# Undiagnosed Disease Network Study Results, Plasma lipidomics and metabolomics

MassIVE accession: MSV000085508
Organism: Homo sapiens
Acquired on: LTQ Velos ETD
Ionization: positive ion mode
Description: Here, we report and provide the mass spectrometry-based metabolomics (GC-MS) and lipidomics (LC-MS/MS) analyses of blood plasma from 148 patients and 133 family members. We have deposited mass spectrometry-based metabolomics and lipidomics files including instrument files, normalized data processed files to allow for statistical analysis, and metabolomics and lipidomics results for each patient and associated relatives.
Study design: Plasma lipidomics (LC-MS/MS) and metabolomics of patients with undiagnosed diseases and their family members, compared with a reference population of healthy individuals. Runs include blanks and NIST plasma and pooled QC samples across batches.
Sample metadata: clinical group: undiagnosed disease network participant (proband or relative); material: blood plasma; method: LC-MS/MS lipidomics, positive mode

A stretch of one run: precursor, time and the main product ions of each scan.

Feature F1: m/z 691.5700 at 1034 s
Mass,norm. int.
184.043,1.00
185.068,0.30
673.655,0.13
186.049,0.11
672.631,0.05

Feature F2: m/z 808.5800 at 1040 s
Mass,norm. int.
184.078,1.00
185.055,0.18

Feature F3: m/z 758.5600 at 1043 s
Mass,norm. int.
184.064,1.00
185.039,0.24
186.030,0.07
758.563,0.06

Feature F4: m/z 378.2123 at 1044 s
Mass,norm. int.
361.305,1.00
360.402,0.99
99.067,0.84
97.136,0.53
115.144,0.50
113.146,0.44
157.121,0.43
343.312,0.38
248.168,0.35
318.260,0.29
101.135,0.26
111.137,0.21
141.065,0.20
159.102,0.18

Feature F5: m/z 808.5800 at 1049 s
Mass,norm. int.
184.071,1.00
185.043,0.19

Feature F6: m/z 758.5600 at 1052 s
Mass,norm. int.
184.038,1.00
185.026,0.26
186.043,0.08

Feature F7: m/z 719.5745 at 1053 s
Mass,norm. int.
184.062,1.00
701.625,0.17
595.505,0.14

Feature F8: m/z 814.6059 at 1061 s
Mass,norm. int.
756.617,1.00
629.573,0.79
673.602,0.27
628.590,0.16
627.628,0.10
502.487,0.06
674.675,0.03
755.651,0.03
672.662,0.03

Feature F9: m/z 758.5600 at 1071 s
Mass,norm. int.
184.070,1.00
185.069,0.24
186.041,0.07

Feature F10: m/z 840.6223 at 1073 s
Mass,norm. int.
655.673,1.00
781.516,0.81
823.499,0.40
782.613,0.40
822.546,0.36
560.266,0.32
780.495,0.32
654.657,0.27
627.495,0.21
653.648,0.16
657.717,0.16
556.285,0.14
739.451,0.14
699.682,0.13

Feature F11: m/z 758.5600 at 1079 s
Mass,norm. int.
184.092,1.00
185.066,0.25
186.058,0.08

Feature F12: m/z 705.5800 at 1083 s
Mass,norm. int.
184.074,1.00
185.077,0.26
186.078,0.10
125.000,0.03

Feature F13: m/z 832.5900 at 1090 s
Mass,norm. int.
184.059,1.00
773.552,0.19

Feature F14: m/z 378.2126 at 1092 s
Mass,norm. int.
360.197,1.00
361.245,0.81
99.084,0.57
115.125,0.54
101.133,0.41
157.108,0.37
343.251,0.36
141.117,0.36
113.150,0.33
248.280,0.32
142.104,0.17
153.179,0.17
85.081,0.15
318.186,0.14

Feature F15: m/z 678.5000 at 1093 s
Mass,norm. int.
537.479,1.00
184.074,0.24
536.476,0.13
535.470,0.10
109.101,0.05
678.497,0.04
209.191,0.04
95.085,0.03
210.194,0.03
97.101,0.03

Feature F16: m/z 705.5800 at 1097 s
Mass,norm. int.
184.073,1.00
185.077,0.26
186.078,0.11

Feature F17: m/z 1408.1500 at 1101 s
Mass,norm. int.
704.607,1.00
703.684,0.85
887.733,0.73
886.882,0.61
705.583,0.19
888.663,0.18
886.145,0.05
718.636,0.05
717.640,0.03

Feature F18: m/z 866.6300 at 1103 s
Mass,norm. int.
808.770,1.00
828.673,0.16
807.662,0.15
849.086,0.10
829.692,0.04

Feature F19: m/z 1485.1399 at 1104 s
Mass,norm. int.
966.788,1.00
965.768,0.69
783.692,0.63
782.722,0.62
703.709,0.46
704.684,0.37
796.725,0.08
797.753,0.07

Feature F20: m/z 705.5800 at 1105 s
Mass,norm. int.
184.074,1.00
185.077,0.27
186.078,0.11
125.000,0.04

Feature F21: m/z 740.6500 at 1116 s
Mass,norm. int.
184.050,1.00
185.036,0.26
722.718,0.16
710.962,0.14
186.041,0.09
599.649,0.06
681.612,0.03

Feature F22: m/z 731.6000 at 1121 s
Mass,norm. int.
184.074,1.00
185.077,0.26
186.078,0.11

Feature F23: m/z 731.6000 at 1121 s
Mass,norm. int.
184.049,1.00
185.055,0.26
713.604,0.13
186.135,0.08

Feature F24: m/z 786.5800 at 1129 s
Mass,norm. int.
184.074,1.00
186.078,0.42
185.077,0.41
187.081,0.08
645.487,0.04
125.000,0.04

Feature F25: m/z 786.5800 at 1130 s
Mass,norm. int.
184.055,1.00
185.043,0.40
186.080,0.38
743.611,0.21
645.591,0.14
786.588,0.08
187.036,0.08

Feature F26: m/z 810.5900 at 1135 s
Mass,norm. int.
184.124,1.00
185.060,0.18

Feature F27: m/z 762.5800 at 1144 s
Mass,norm. int.
184.074,1.00
186.078,0.43
185.077,0.43
187.081,0.11
125.000,0.04

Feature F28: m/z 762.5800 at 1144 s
Mass,norm. int.
184.086,1.00
186.078,0.50
185.080,0.49
187.052,0.14

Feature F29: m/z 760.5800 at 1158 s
Mass,norm. int.
184.067,1.00
185.082,0.28
186.074,0.10

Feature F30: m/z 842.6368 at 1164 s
Mass,norm. int.
659.501,1.00
184.073,0.51
146.982,0.44
637.517,0.20
783.488,0.12
563.106,0.06
348.806,0.06
589.284,0.06
121.033,0.06
288.832,0.05
275.959,0.05
649.671,0.05
430.065,0.05
209.111,0.05

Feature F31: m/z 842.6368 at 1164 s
Mass,norm. int.
783.611,1.00
784.809,0.40
659.649,0.10
657.778,0.04

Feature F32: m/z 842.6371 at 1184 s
Mass,norm. int.
784.608,1.00
783.639,0.35
782.629,0.05
184.126,0.05

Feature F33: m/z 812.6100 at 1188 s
Mass,norm. int.
184.069,1.00
185.042,0.20

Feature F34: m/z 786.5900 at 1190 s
Mass,norm. int.
184.076,1.00
185.057,0.18
743.510,0.07
186.078,0.04

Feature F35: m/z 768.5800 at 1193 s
Mass,norm. int.
184.091,1.00
185.051,0.21
527.398,0.08
186.105,0.06
709.574,0.05
528.391,0.04
526.452,0.03

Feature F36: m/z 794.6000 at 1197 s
Mass,norm. int.
184.074,1.00
735.612,0.66
185.064,0.15
611.674,0.10
527.389,0.07
734.925,0.04
526.348,0.03

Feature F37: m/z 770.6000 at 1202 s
Mass,norm. int.
184.099,1.00
185.013,0.18
186.021,0.04

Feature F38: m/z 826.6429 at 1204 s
Mass,norm. int.
767.614,1.00
768.670,0.94
462.451,0.51
808.388,0.29
464.421,0.24
184.104,0.24
817.923,0.15
766.923,0.12
806.698,0.12
794.656,0.11
643.462,0.10
809.599,0.10
651.904,0.09
798.682,0.09

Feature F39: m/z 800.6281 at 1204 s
Mass,norm. int.
742.675,1.00
184.077,0.25
741.676,0.11
771.052,0.09
464.465,0.08
185.159,0.07
771.733,0.05
676.648,0.04
492.447,0.03

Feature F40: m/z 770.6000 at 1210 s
Mass,norm. int.
184.081,1.00
185.052,0.24
186.057,0.06

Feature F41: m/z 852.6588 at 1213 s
Mass,norm. int.
793.486,1.00
794.658,0.70
735.721,0.43
711.485,0.16
734.650,0.16
301.970,0.10
464.441,0.10
792.206,0.10
835.580,0.09
579.489,0.09
834.615,0.08
840.702,0.08
768.674,0.07
596.328,0.06

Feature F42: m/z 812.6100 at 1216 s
Mass,norm. int.
184.041,1.00
185.069,0.19
186.049,0.03

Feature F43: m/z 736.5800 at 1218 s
Mass,norm. int.
184.045,1.00
185.079,0.29
186.081,0.11

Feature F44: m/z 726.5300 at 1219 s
Mass,norm. int.
365.286,1.00
364.313,0.87
366.266,0.43
708.604,0.30
362.322,0.29
361.334,0.18
707.642,0.17
363.331,0.17

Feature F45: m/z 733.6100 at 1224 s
Mass,norm. int.
184.073,1.00
185.077,0.26
186.078,0.10

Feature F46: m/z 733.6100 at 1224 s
Mass,norm. int.
184.059,1.00
185.051,0.23
715.702,0.16
185.995,0.09

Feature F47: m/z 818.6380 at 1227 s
Mass,norm. int.
760.605,1.00
759.817,0.17
184.075,0.13
478.481,0.04
677.515,0.03
676.342,0.03

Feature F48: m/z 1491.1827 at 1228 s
Mass,norm. int.
943.730,1.00
760.669,0.67
731.710,0.48
774.781,0.08

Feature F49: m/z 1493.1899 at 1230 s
Mass,norm. int.
944.695,1.00
945.696,0.66
761.618,0.61
732.634,0.46
760.640,0.38
943.649,0.36
762.689,0.31
731.620,0.28
733.719,0.25
775.582,0.09
774.601,0.05
746.775,0.03
1434.185,0.03

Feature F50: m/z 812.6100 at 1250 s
Mass,norm. int.
184.112,1.00
185.076,0.19
186.100,0.03

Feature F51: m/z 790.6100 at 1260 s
Mass,norm. int.
184.074,1.00
185.077,0.41
186.078,0.39
187.081,0.08
125.000,0.03

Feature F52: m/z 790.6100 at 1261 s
Mass,norm. int.
184.064,1.00
186.051,0.47
185.061,0.42
187.039,0.09

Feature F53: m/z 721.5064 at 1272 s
Mass,norm. int.
184.074,1.00
185.077,0.20
280.300,0.12
186.079,0.07
281.302,0.03
535.163,0.03

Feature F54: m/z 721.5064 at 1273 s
Mass,norm. int.
184.060,1.00
721.508,0.96
185.066,0.28
597.596,0.24
661.422,0.20
591.349,0.11
479.893,0.10
283.308,0.09
186.100,0.08
575.613,0.08
507.280,0.07
417.956,0.07
415.294,0.06
503.415,0.06

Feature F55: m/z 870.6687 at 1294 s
Mass,norm. int.
812.692,1.00
811.638,0.09
810.783,0.04
490.467,0.03

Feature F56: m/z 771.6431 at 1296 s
Mass,norm. int.
184.084,1.00
711.659,0.13
753.749,0.12
712.643,0.04
630.642,0.03

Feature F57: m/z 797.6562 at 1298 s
Mass,norm. int.
184.076,1.00
779.725,0.15
737.635,0.10
738.669,0.07
185.086,0.06
755.605,0.06

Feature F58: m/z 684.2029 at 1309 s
Mass,norm. int.
341.018,1.00
359.029,0.88
355.070,0.73
221.085,0.48
429.089,0.44
149.045,0.32
225.043,0.32
266.284,0.31
285.010,0.20
281.051,0.19
400.985,0.17
239.095,0.16
299.062,0.15
207.032,0.10

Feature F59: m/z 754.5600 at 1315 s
Mass,norm. int.
393.322,1.00
392.305,0.65
394.301,0.50
736.659,0.41
362.335,0.22
363.337,0.14
361.304,0.12
735.692,0.08
613.551,0.03

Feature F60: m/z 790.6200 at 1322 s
Mass,norm. int.
184.029,1.00
185.034,0.18
747.500,0.08
186.027,0.04

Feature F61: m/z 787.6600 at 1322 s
Mass,norm. int.
184.098,1.00
769.665,0.19
185.068,0.18
186.078,0.07
766.661,0.06

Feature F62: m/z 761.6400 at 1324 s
Mass,norm. int.
184.083,1.00
185.040,0.28
743.799,0.22
186.057,0.11

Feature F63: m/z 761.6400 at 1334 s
Mass,norm. int.
184.065,1.00
185.064,0.28
743.672,0.17
761.636,0.15
186.039,0.10

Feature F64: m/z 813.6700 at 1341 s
Mass,norm. int.
184.111,1.00
185.088,0.22
795.868,0.15
794.830,0.06
186.146,0.06

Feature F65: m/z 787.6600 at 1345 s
Mass,norm. int.
184.044,1.00
185.048,0.21
769.721,0.18
186.135,0.06
768.633,0.03

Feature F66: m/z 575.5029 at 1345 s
Mass,norm. int.
575.499,1.00
319.265,0.16
313.265,0.13
263.236,0.08
245.247,0.04
239.234,0.03
501.486,0.02
339.276,0.02
149.184,0.01
301.263,0.01
135.111,0.01
175.199,0.01
161.172,0.01
335.331,0.01

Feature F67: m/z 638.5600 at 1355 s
Mass,norm. int.
621.592,1.00
603.579,0.93
340.291,0.17
339.305,0.17
338.323,0.16
341.314,0.10
620.666,0.08
337.288,0.05
602.719,0.04

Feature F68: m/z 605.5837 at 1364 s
Mass,norm. int.
588.495,1.00
299.195,0.53
570.539,0.53
346.336,0.44
586.748,0.03

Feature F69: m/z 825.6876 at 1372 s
Mass,norm. int.
184.035,1.00
766.622,0.43
807.708,0.23
765.646,0.16
796.375,0.05

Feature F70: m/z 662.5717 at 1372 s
Mass,norm. int.
645.612,1.00
627.591,0.26
339.316,0.15
363.343,0.11
644.950,0.05

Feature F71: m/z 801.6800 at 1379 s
Mass,norm. int.
184.044,1.00
185.056,0.19
783.717,0.14
782.755,0.08
186.070,0.06

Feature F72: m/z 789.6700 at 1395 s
Mass,norm. int.
184.084,1.00
770.757,0.19
185.065,0.17
771.766,0.07

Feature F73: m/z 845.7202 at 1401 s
Mass,norm. int.
836.527,1.00
816.929,0.48
827.915,0.44
837.341,0.38
787.585,0.31
631.736,0.29
816.140,0.25
630.568,0.24
662.536,0.24
786.656,0.22
184.169,0.21
530.153,0.19
809.832,0.19
807.331,0.17

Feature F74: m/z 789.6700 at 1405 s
Mass,norm. int.
184.030,1.00
185.059,0.22
771.708,0.18
770.685,0.08
186.053,0.06

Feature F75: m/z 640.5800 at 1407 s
Mass,norm. int.
283.263,1.00
640.587,0.49
311.293,0.12
255.232,0.10
341.296,0.08
340.293,0.08
605.546,0.05
339.289,0.04

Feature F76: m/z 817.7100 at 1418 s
Mass,norm. int.
184.058,1.00
185.054,0.27
799.817,0.16
817.706,0.12
186.050,0.11

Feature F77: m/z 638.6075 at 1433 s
Mass,norm. int.
638.613,1.00
311.304,0.62
283.262,0.51
356.421,0.03
620.576,0.02
328.358,0.02

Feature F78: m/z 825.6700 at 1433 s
Mass,norm. int.
766.599,1.00
642.608,0.90
641.605,0.32
765.597,0.22
825.676,0.21
146.982,0.10
640.600,0.10

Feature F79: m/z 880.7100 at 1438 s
Mass,norm. int.
184.079,1.00
185.012,0.18
820.679,0.09
821.678,0.07
186.119,0.05

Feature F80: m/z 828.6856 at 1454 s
Mass,norm. int.
184.033,1.00
798.445,0.57
799.349,0.40
811.671,0.07
810.753,0.06
633.706,0.05
768.642,0.04
632.693,0.04
769.753,0.03

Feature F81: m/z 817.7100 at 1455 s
Mass,norm. int.
184.052,1.00
185.023,0.29
799.762,0.28
186.034,0.09

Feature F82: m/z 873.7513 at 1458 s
Mass,norm. int.
690.516,1.00
635.566,0.99
855.745,0.88
856.608,0.86
837.897,0.62
815.721,0.51
838.885,0.44
634.725,0.23
590.627,0.22
814.779,0.22
839.836,0.21
633.409,0.20
864.598,0.19
854.620,0.17

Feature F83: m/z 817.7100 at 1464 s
Mass,norm. int.
184.073,1.00
185.008,0.25
799.709,0.23
186.043,0.08

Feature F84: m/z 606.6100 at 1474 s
Mass,norm. int.
265.272,1.00
264.269,0.88
266.285,0.41
236.238,0.37
237.241,0.37
588.608,0.27
283.283,0.23
282.280,0.21
340.358,0.17
253.272,0.12
252.270,0.09
254.248,0.08
238.244,0.08
255.252,0.07

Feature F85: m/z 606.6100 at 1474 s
Mass,norm. int.
587.665,1.00
588.653,0.85
265.314,0.36
264.306,0.32
266.310,0.15
236.290,0.15
575.701,0.13
237.268,0.12
576.653,0.07
283.303,0.04
282.307,0.04
340.417,0.04

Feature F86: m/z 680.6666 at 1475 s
Mass,norm. int.
662.653,1.00
622.661,0.55
663.610,0.30
604.762,0.16
624.433,0.14
620.394,0.11
383.320,0.10
644.570,0.08
309.310,0.06
671.844,0.06
422.372,0.06
621.441,0.06
575.631,0.06
550.621,0.05

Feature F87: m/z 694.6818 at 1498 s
Mass,norm. int.
676.648,1.00
636.591,0.36
311.283,0.33
309.266,0.31
618.586,0.22
677.531,0.21
685.784,0.11
634.273,0.10
658.596,0.09
635.239,0.05
423.426,0.04
385.404,0.04
549.437,0.04
564.334,0.04

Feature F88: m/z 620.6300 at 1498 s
Mass,norm. int.
265.272,1.00
264.269,0.94
250.254,0.27
251.257,0.25
282.280,0.23
283.283,0.23
266.282,0.17
602.623,0.15
253.273,0.11
252.271,0.11
354.374,0.09
620.623,0.08
601.612,0.07
268.264,0.06

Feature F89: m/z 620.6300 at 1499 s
Mass,norm. int.
601.668,1.00
602.570,0.41
265.269,0.32
589.585,0.15
250.298,0.09
251.283,0.08
266.273,0.07
590.606,0.04
282.301,0.04
283.309,0.04
355.404,0.03

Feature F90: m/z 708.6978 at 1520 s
Mass,norm. int.
650.642,1.00
632.626,0.46
690.599,0.34
663.511,0.29
523.440,0.17
691.475,0.16
551.470,0.08
435.466,0.08
652.435,0.06
648.440,0.05
662.812,0.05
549.454,0.05
673.531,0.05
409.370,0.05

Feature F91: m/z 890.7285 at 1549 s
Mass,norm. int.
873.753,1.00
591.560,0.77
617.586,0.71
571.546,0.43
577.574,0.24
569.524,0.20
593.537,0.20
619.572,0.13
595.542,0.13
597.563,0.12
575.565,0.11
603.610,0.11
545.505,0.06
855.798,0.06
